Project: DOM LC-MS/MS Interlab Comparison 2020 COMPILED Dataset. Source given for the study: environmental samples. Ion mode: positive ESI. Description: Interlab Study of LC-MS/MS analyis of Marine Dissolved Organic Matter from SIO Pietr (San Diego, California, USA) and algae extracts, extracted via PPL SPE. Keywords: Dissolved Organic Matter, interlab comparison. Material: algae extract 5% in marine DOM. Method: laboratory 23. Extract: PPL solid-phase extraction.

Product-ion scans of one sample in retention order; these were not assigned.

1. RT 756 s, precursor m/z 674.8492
mz_array: [673.324, 673.288, 658.486, 657.482, 407.303, 233.176, 224.838, 176.969, 175.134]
intensity_array: [18, 21, 41, 100, 13, 20, 25, 17, 17]

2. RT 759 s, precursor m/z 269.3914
mz_array: [237.150, 221.155, 196.143, 195.139, 193.160, 191.144, 175.149, 167.144]
intensity_array: [8, 5, 14, 100, 11, 4, 5, 4]

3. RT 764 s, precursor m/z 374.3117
mz_array: [361.203, 339.219, 325.203, 308.196, 307.192, 293.174, 275.166, 255.124, 223.098, 187.134]
intensity_array: [12, 32, 18, 22, 100, 11, 54, 44, 22, 27]

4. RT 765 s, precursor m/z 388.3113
mz_array: [353.234, 341.198, 339.219, 323.224, 322.211, 321.208, 308.196, 307.192, 289.182, 255.124]
intensity_array: [14, 9, 28, 9, 9, 40, 19, 100, 17, 8]

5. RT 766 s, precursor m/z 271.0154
mz_array: [257.176, 255.161, 239.166, 237.150, 221.155, 219.139, 203.144, 193.160, 181.160, 175.149]
intensity_array: [100, 21, 34, 31, 54, 25, 24, 38, 37, 61]

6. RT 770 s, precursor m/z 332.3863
mz_array: [323.185, 318.229, 283.192, 251.166, 238.190, 237.186, 207.176, 205.160, 189.165, 187.149]
intensity_array: [14, 22, 36, 20, 18, 100, 19, 33, 13, 13]

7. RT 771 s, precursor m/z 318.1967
mz_array: [283.192, 269.176, 267.197, 256.164, 255.161, 238.190, 237.150, 206.163, 205.160, 188.153]
intensity_array: [25, 43, 16, 15, 100, 9, 43, 10, 28, 12]

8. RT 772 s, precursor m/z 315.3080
mz_array: [269.176, 267.197, 255.161, 251.166, 237.186, 233.155, 207.176, 205.160, 189.165, 187.149]
intensity_array: [27, 47, 23, 58, 100, 26, 32, 92, 47, 90]

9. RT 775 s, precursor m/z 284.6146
mz_array: [253.181, 236.174, 235.171, 233.155, 217.160, 207.176, 205.160, 195.103, 191.144, 189.165]
intensity_array: [15, 14, 100, 12, 9, 7, 12, 7, 6, 14]

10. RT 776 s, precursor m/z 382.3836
mz_array: [365.292, 283.192, 253.181, 235.171, 233.155, 205.160, 195.103, 191.144, 189.165, 173.155]
intensity_array: [14, 6, 6, 100, 9, 8, 8, 6, 9, 15]

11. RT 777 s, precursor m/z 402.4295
mz_array: [367.250, 353.234, 336.227, 335.224, 321.208, 303.197, 275.202, 253.181, 235.171, 205.160]
intensity_array: [27, 36, 16, 82, 38, 29, 17, 15, 100, 9]

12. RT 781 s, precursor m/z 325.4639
mz_array: [294.180, 293.176, 269.140, 238.117, 237.114, 209.118]
intensity_array: [5, 22, 24, 15, 100, 13]

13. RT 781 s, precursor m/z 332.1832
mz_array: [327.080, 294.180, 291.161, 283.192, 281.213, 270.180, 270.143, 269.176, 269.140, 251.166]
intensity_array: [13, 15, 9, 48, 9, 15, 16, 100, 95, 41]

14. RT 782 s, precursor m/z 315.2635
mz_array: [283.192, 281.213, 269.176, 269.140, 268.200, 267.197, 251.166, 249.186, 233.155, 187.113]
intensity_array: [13, 31, 59, 26, 16, 100, 60, 46, 20, 12]

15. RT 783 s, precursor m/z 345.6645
mz_array: [299.187, 297.208, 283.192, 279.233, 279.197, 277.218, 267.197, 251.202, 251.166, 183.139]
intensity_array: [55, 97, 50, 32, 34, 30, 91, 100, 55, 29]

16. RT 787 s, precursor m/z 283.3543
mz_array: [271.192, 253.181, 251.166, 235.171, 223.171, 217.160, 207.176, 201.205, 199.149, 189.165]
intensity_array: [83, 30, 14, 71, 9, 12, 25, 100, 11, 46]

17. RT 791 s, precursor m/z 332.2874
mz_array: [329.234, 315.219, 284.195, 283.192, 270.180, 269.176, 252.169, 251.166]
intensity_array: [8, 7, 7, 37, 17, 100, 6, 36]

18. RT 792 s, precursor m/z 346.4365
mz_array: [315.219, 297.208, 283.192, 269.176, 265.181, 252.205, 251.202, 221.191, 219.176, 201.165]
intensity_array: [20, 44, 28, 45, 26, 18, 100, 17, 19, 13]

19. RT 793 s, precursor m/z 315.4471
mz_array: [313.237, 297.208, 281.213, 269.176, 267.197, 251.202, 251.166, 249.186, 221.191, 203.181]
intensity_array: [21, 6, 7, 100, 6, 66, 21, 9, 14, 7]

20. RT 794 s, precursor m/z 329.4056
mz_array: [283.192, 281.213, 269.176, 265.181, 251.202, 247.171, 221.191, 219.176, 203.181, 201.165]
intensity_array: [35, 43, 36, 61, 100, 38, 29, 71, 37, 87]

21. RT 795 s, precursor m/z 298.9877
mz_array: [285.208, 268.229, 267.197, 250.190, 249.186, 231.176, 221.191, 213.165, 203.181]
intensity_array: [4, 26, 17, 18, 100, 8, 6, 4, 9]

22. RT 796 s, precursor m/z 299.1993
mz_array: [268.229, 267.197, 250.190, 249.186, 231.176, 221.191, 203.181, 195.139]
intensity_array: [9, 15, 18, 100, 6, 6, 8, 5]

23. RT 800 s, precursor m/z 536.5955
mz_array: [521.138, 520.141, 519.142, 504.110, 503.110, 415.039, 301.060, 300.063, 299.063, 281.053]
intensity_array: [7, 12, 31, 8, 26, 6, 10, 19, 100, 23]

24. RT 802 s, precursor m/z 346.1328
mz_array: [337.239, 329.234, 298.211, 297.208, 295.192, 284.195, 283.192, 281.176, 266.185, 265.181]
intensity_array: [6, 24, 9, 52, 5, 16, 100, 6, 10, 58]

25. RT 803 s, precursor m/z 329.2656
mz_array: [297.208, 295.228, 284.195, 283.192, 281.213, 266.185, 265.181, 263.202, 247.171, 237.186]
intensity_array: [10, 12, 15, 89, 43, 20, 100, 27, 13, 9]

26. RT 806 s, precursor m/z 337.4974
mz_array: [335.221, 335.184, 335.127, 319.229, 305.213, 303.234, 289.181, 287.202, 287.166, 265.218]
intensity_array: [100, 7, 10, 7, 12, 6, 6, 7, 6, 7]

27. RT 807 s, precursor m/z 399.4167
mz_array: [300.167, 299.164, 200.078, 199.074]
intensity_array: [14, 100, 6, 94]

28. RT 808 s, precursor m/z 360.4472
mz_array: [343.250, 312.227, 311.224, 279.197, 267.233, 266.221, 265.218, 235.207, 233.191, 199.074]
intensity_array: [14, 15, 76, 48, 15, 18, 100, 15, 20, 80]

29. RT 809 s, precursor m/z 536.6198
mz_array: [519.142, 503.110, 311.224, 301.060, 300.063, 299.063, 281.053, 279.197, 265.218, 215.181]
intensity_array: [29, 24, 62, 11, 19, 100, 19, 59, 63, 11]

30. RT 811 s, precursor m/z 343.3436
mz_array: [311.224, 311.166, 297.208, 295.228, 283.192, 265.218, 265.181, 233.191, 215.181, 211.120]
intensity_array: [7, 5, 40, 5, 100, 8, 37, 11, 10, 8]

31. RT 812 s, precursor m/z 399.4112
mz_array: [384.210, 374.293, 365.232, 361.224, 360.277, 329.234, 300.167, 299.164, 200.078, 199.074]
intensity_array: [6, 4, 8, 15, 33, 5, 8, 59, 5, 100]

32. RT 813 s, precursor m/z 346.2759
mz_array: [299.164, 298.211, 297.208, 295.229, 284.195, 283.192, 266.185, 265.181]
intensity_array: [14, 7, 37, 4, 18, 100, 5, 31]

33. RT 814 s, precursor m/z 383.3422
mz_array: [381.300, 381.263, 381.227, 333.244, 327.143, 299.164, 297.208, 295.229, 284.195, 271.156]
intensity_array: [18, 15, 59, 10, 10, 16, 100, 10, 24, 9]

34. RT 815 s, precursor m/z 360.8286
mz_array: [312.227, 311.223, 297.208, 279.197, 266.221, 265.218, 235.207, 233.191, 215.181, 185.082]
intensity_array: [12, 58, 14, 34, 20, 100, 17, 15, 12, 18]

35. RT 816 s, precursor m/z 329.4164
mz_array: [311.224, 281.213, 270.190, 265.218, 263.202, 249.186, 246.154, 235.207, 229.127, 169.106]
intensity_array: [17, 19, 21, 100, 38, 26, 12, 10, 29, 31]

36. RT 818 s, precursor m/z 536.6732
mz_array: [521.138, 520.141, 519.142, 504.110, 503.110, 415.039, 301.060, 300.063, 299.063, 281.053]
intensity_array: [8, 12, 31, 7, 22, 6, 12, 20, 100, 26]

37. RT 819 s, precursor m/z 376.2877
mz_array: [345.229, 325.239, 300.067, 281.053, 231.160, 217.145, 203.129, 189.113, 171.103, 157.087]
intensity_array: [37, 21, 35, 100, 19, 21, 32, 59, 20, 24]

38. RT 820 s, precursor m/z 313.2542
mz_array: [283.248, 282.244, 281.213, 264.205, 263.202, 249.150, 245.191, 235.207, 217.196, 157.120]
intensity_array: [5, 29, 10, 18, 100, 4, 7, 9, 7, 6]

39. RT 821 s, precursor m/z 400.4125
mz_array: [371.245, 367.286, 353.234, 351.255, 335.224, 321.281, 315.243, 299.163, 264.206, 199.074]
intensity_array: [43, 36, 72, 29, 100, 24, 23, 37, 53, 62]

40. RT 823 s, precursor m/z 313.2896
mz_array: [311.224, 299.224, 292.258, 282.244, 281.213, 280.200, 279.197, 269.210, 263.202, 247.228]
intensity_array: [23, 21, 47, 42, 28, 22, 66, 24, 100, 27]

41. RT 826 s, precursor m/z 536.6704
mz_array: [521.138, 520.141, 519.141, 505.107, 504.110, 503.110, 301.060, 300.063, 299.063, 281.053]
intensity_array: [7, 11, 30, 6, 8, 22, 11, 21, 100, 22]

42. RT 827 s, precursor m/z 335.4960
mz_array: [301.060, 300.067, 299.063]
intensity_array: [18, 6, 100]

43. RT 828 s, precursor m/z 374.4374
mz_array: [357.266, 326.243, 325.239, 307.229, 294.216, 293.213, 280.237, 279.234, 275.202, 217.145]
intensity_array: [11, 21, 100, 6, 10, 47, 7, 40, 11, 6]

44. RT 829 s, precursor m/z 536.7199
mz_array: [521.138, 520.141, 519.142, 504.110, 503.110, 301.060, 300.063, 299.063, 293.213, 281.053]
intensity_array: [8, 12, 30, 7, 21, 12, 21, 100, 11, 23]

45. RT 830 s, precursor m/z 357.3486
mz_array: [311.223, 309.244, 297.208, 293.213, 281.053, 279.233, 275.202, 268.085, 247.207, 229.196]
intensity_array: [23, 28, 32, 72, 100, 56, 33, 26, 27, 25]

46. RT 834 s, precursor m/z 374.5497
mz_array: [357.266, 325.239, 293.213, 281.249, 280.237, 279.234, 273.208, 249.223, 247.207, 229.196]
intensity_array: [25, 34, 12, 12, 18, 100, 12, 12, 26, 14]

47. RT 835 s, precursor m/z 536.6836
mz_array: [521.138, 520.141, 519.142, 504.110, 503.110, 374.292, 301.060, 300.063, 299.063, 281.053]
intensity_array: [8, 12, 33, 7, 22, 21, 12, 20, 100, 21]

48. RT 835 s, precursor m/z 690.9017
mz_array: [672.508, 502.477, 501.474, 500.470, 482.459, 299.064, 250.236, 166.824]
intensity_array: [6, 5, 34, 100, 4, 6, 4, 9]

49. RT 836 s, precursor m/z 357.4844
mz_array: [311.223, 309.244, 297.208, 293.213, 279.197]
intensity_array: [45, 5, 100, 5, 32]

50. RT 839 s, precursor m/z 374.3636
mz_array: [357.266, 326.243, 325.239, 311.224, 293.213, 280.237, 279.234, 275.202, 249.223, 247.207]
intensity_array: [15, 16, 85, 22, 47, 18, 100, 13, 16, 17]

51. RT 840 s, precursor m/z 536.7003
mz_array: [521.138, 520.141, 519.142, 503.110, 379.248, 301.060, 300.063, 299.063, 281.053, 279.234]
intensity_array: [8, 11, 31, 22, 11, 11, 21, 100, 23, 11]

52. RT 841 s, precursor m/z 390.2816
mz_array: [359.245, 339.255, 300.063, 282.052, 279.234, 257.176, 231.160, 203.129, 189.113, 171.103]
intensity_array: [52, 34, 58, 21, 19, 36, 24, 44, 100, 31]

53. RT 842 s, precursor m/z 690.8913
mz_array: [672.508, 502.477, 501.474, 500.470, 482.459, 300.063, 166.824]
intensity_array: [5, 5, 35, 100, 6, 5, 8]

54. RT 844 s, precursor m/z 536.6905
mz_array: [521.138, 520.141, 519.142, 504.110, 503.110, 415.039, 301.060, 300.063, 299.063, 281.053]
intensity_array: [7, 11, 31, 7, 21, 6, 11, 20, 100, 22]

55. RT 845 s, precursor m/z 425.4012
mz_array: [423.311, 423.274, 423.237, 415.039, 379.286, 365.196, 359.031, 282.052, 281.053, 239.096]
intensity_array: [18, 60, 14, 43, 14, 19, 18, 15, 100, 40]

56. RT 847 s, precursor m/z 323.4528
mz_array: [321.205, 293.213, 292.201, 291.197, 273.186, 245.191, 203.129, 193.123, 153.092, 151.097]
intensity_array: [17, 29, 20, 100, 15, 27, 18, 19, 19, 10]

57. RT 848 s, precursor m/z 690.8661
mz_array: [672.508, 512.397, 502.478, 501.473, 500.470, 482.459, 325.259, 166.824]
intensity_array: [6, 4, 5, 31, 100, 6, 5, 9]

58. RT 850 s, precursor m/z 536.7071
mz_array: [521.138, 520.141, 519.142, 504.110, 503.110, 415.039, 301.060, 300.063, 299.063, 281.053]
intensity_array: [8, 11, 30, 7, 21, 6, 11, 21, 100, 22]

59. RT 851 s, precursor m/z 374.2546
mz_array: [363.253, 326.243, 325.239, 323.260, 312.227, 311.223, 300.067, 294.216, 293.213, 275.202]
intensity_array: [20, 18, 85, 12, 21, 100, 21, 14, 79, 10]

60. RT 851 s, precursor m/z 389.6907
mz_array: [371.281, 341.234, 340.258, 339.255, 325.239, 321.244, 308.232, 307.229, 293.249, 289.218]
intensity_array: [11, 5, 25, 100, 8, 6, 9, 41, 19, 11]

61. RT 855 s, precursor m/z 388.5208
mz_array: [371.281, 340.258, 339.255, 307.229, 295.265, 294.253, 293.249, 289.218, 263.239, 261.223]
intensity_array: [23, 17, 80, 38, 15, 21, 100, 9, 14, 14]

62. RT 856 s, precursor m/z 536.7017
mz_array: [521.138, 520.141, 519.142, 504.110, 503.110, 415.039, 301.060, 300.063, 299.063, 281.053]
intensity_array: [7, 11, 31, 7, 21, 6, 12, 20, 100, 23]

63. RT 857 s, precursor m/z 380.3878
mz_array: [363.313, 339.255, 301.060, 299.063, 293.249, 283.032, 281.053, 196.127, 195.124, 177.113]
intensity_array: [7, 6, 22, 43, 10, 5, 6, 11, 100, 5]

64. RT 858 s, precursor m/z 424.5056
mz_array: [415.039, 407.339, 301.060, 299.063, 240.154, 239.150]
intensity_array: [4, 11, 7, 85, 12, 100]

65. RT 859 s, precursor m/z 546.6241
mz_array: [536.169, 530.380, 529.376, 415.039, 301.060, 239.150, 176.969]
intensity_array: [38, 8, 25, 4, 12, 100, 4]

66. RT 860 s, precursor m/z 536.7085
mz_array: [521.138, 520.141, 519.142, 503.110, 357.302, 339.291, 301.060, 300.063, 299.064, 281.053]
intensity_array: [9, 12, 33, 24, 11, 10, 11, 21, 100, 22]

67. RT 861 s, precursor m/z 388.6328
mz_array: [374.292, 349.297, 340.258, 339.255, 325.239, 307.229, 299.064, 293.249, 281.053, 203.129]
intensity_array: [66, 23, 23, 95, 52, 44, 100, 54, 70, 21]

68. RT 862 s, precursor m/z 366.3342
mz_array: [364.256, 350.300, 349.297, 339.255, 309.205, 307.229, 243.233, 196.127, 195.124, 177.113]
intensity_array: [7, 21, 100, 14, 6, 9, 10, 8, 76, 21]

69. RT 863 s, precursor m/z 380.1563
mz_array: [378.272, 363.313, 349.297, 307.229, 229.218, 223.119, 196.127, 195.124, 190.126, 177.113]
intensity_array: [12, 46, 44, 9, 9, 18, 13, 100, 9, 12]

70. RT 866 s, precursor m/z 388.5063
mz_array: [341.234, 340.258, 339.255, 325.239, 307.229, 294.253, 293.249, 289.218, 263.239, 261.223]
intensity_array: [13, 23, 100, 23, 52, 19, 97, 13, 17, 15]

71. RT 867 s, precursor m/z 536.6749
mz_array: [521.138, 520.141, 519.142, 504.110, 503.110, 388.308, 301.060, 300.063, 299.063, 281.053]
intensity_array: [9, 13, 32, 8, 23, 12, 12, 19, 100, 23]

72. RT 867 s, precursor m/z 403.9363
mz_array: [353.271, 339.255, 335.260, 321.244, 307.265, 301.060, 300.063, 299.064, 271.192, 189.113]
intensity_array: [12, 7, 7, 7, 11, 9, 18, 100, 7, 11]

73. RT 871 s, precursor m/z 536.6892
mz_array: [521.138, 520.141, 519.142, 504.110, 503.110, 415.039, 301.060, 300.063, 299.063, 281.053]
intensity_array: [8, 12, 32, 7, 23, 7, 11, 20, 100, 21]

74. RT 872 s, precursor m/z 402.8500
mz_array: [401.232, 385.297, 354.274, 353.271, 337.276, 335.260, 321.244, 308.268, 307.265, 269.249]
intensity_array: [16, 27, 20, 89, 20, 35, 29, 20, 100, 12]

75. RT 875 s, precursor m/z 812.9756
mz_array: [570.521, 569.517, 552.510, 551.506, 540.295, 539.291, 331.286, 314.279, 313.276, 270.856]
intensity_array: [14, 39, 20, 64, 24, 98, 12, 22, 100, 15]

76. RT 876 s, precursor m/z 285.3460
mz_array: [271.228, 253.218, 235.207, 218.200, 217.196, 207.212, 179.144, 175.149, 165.128, 161.133]
intensity_array: [77, 23, 39, 17, 100, 15, 15, 18, 18, 30]

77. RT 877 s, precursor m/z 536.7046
mz_array: [521.138, 520.141, 519.142, 505.107, 504.110, 503.110, 301.060, 300.063, 299.063, 281.053]
intensity_array: [7, 11, 30, 6, 8, 22, 12, 21, 100, 22]

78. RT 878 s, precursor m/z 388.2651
mz_array: [340.258, 339.255, 337.276, 326.243, 325.239, 308.232, 307.229, 305.249, 289.218, 281.053]
intensity_array: [18, 77, 10, 20, 100, 16, 80, 6, 6, 5]

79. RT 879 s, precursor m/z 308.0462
mz_array: [300.063, 281.053, 278.221, 277.218, 275.202, 259.207, 241.196, 179.144, 176.969, 161.133]
intensity_array: [51, 42, 24, 100, 41, 29, 24, 23, 24, 30]

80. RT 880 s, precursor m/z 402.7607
mz_array: [385.297, 355.250, 354.274, 353.271, 335.260, 322.248, 321.244, 307.265, 303.234, 201.150]
intensity_array: [13, 6, 25, 100, 7, 11, 50, 16, 12, 9]

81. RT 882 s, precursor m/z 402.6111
mz_array: [385.297, 354.274, 353.271, 339.255, 322.248, 321.244, 308.268, 307.265, 307.226, 303.234]
intensity_array: [20, 26, 100, 12, 13, 62, 11, 45, 16, 18]

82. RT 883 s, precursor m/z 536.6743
mz_array: [521.138, 520.141, 519.142, 504.110, 503.110, 353.271, 301.060, 300.063, 299.063, 281.053]
intensity_array: [8, 11, 31, 8, 23, 9, 11, 19, 100, 20]

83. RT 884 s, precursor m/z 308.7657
mz_array: [307.226, 278.221, 277.218, 259.207, 241.196, 203.129, 175.149, 161.133, 153.092, 149.133]
intensity_array: [69, 20, 100, 13, 20, 23, 14, 22, 13, 14]

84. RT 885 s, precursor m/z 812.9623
mz_array: [569.517, 552.510, 551.506, 540.295, 539.291, 314.279, 313.276, 307.226, 277.218, 203.129]
intensity_array: [40, 24, 67, 28, 100, 21, 100, 39, 55, 16]

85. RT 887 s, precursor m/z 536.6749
mz_array: [521.138, 520.142, 519.142, 505.107, 504.110, 503.110, 301.060, 300.063, 299.063, 281.053]
intensity_array: [8, 11, 33, 6, 8, 23, 11, 22, 100, 23]

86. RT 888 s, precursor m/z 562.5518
mz_array: [527.291, 366.205, 366.199, 365.201, 309.139, 300.063, 281.053, 265.112, 235.101]
intensity_array: [13, 16, 4, 100, 10, 12, 9, 9, 7]

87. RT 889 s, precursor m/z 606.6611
mz_array: [571.318, 527.292, 410.231, 409.228, 367.180, 309.139, 281.053, 279.127, 235.101, 191.075]
intensity_array: [12, 14, 20, 100, 8, 9, 15, 8, 16, 11]

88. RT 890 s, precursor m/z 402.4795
mz_array: [354.274, 353.271, 339.255, 321.244, 308.268, 307.265, 303.234, 275.239, 213.150, 211.170]
intensity_array: [27, 100, 59, 52, 24, 96, 26, 21, 19, 19]

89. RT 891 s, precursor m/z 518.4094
mz_array: [483.265, 355.286, 339.255, 327.255, 322.178, 321.175, 309.139, 307.265, 265.112, 233.122]
intensity_array: [10, 12, 7, 10, 16, 100, 10, 9, 16, 8]

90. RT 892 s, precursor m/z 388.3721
mz_array: [340.258, 339.255, 337.276, 326.243, 325.239, 308.232, 307.229, 307.224, 289.218]
intensity_array: [12, 56, 5, 20, 100, 8, 37, 5, 10]

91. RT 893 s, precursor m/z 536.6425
mz_array: [521.138, 520.141, 519.142, 503.110, 339.255, 325.239, 301.060, 300.063, 299.063, 281.053]
intensity_array: [9, 11, 31, 25, 41, 66, 10, 20, 100, 25]

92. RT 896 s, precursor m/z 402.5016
mz_array: [385.297, 354.274, 353.271, 339.255, 322.248, 321.244, 308.268, 307.265, 303.234, 277.254]
intensity_array: [13, 25, 100, 23, 14, 61, 18, 85, 13, 14]

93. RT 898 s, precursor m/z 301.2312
mz_array: [299.352, 298.349, 288.227, 287.223, 269.213, 241.218, 237.186, 209.191, 201.165, 191.181]
intensity_array: [21, 13, 17, 100, 17, 12, 14, 40, 36, 41]

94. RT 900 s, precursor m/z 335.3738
mz_array: [333.242, 321.242, 320.289, 319.286, 313.276, 304.237, 303.234, 176.970, 151.097]
intensity_array: [28, 10, 15, 44, 12, 13, 79, 11, 100]

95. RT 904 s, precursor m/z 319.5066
mz_array: [152.101, 151.097]
intensity_array: [7, 100]

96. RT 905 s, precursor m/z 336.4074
mz_array: [320.290, 319.286, 303.234, 257.249, 152.101, 151.097]
intensity_array: [19, 86, 15, 13, 6, 100]

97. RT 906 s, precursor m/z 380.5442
mz_array: [364.316, 363.313, 257.249, 195.124, 177.113]
intensity_array: [23, 100, 8, 31, 7]

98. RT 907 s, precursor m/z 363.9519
mz_array: [335.257, 319.265, 301.276, 257.249, 199.170, 196.127, 195.124, 177.113, 151.097]
intensity_array: [7, 5, 4, 60, 4, 15, 100, 53, 5]

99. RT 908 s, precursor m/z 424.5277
mz_array: [422.298, 408.342, 407.339, 385.295, 341.268, 319.286, 301.275, 257.249, 239.150, 177.113]
intensity_array: [8, 26, 100, 34, 22, 12, 6, 10, 20, 7]

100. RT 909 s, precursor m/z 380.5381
mz_array: [364.316, 363.313, 341.268, 336.313, 319.286, 257.249, 239.150, 195.124, 177.113]
intensity_array: [17, 100, 9, 17, 17, 6, 7, 32, 9]
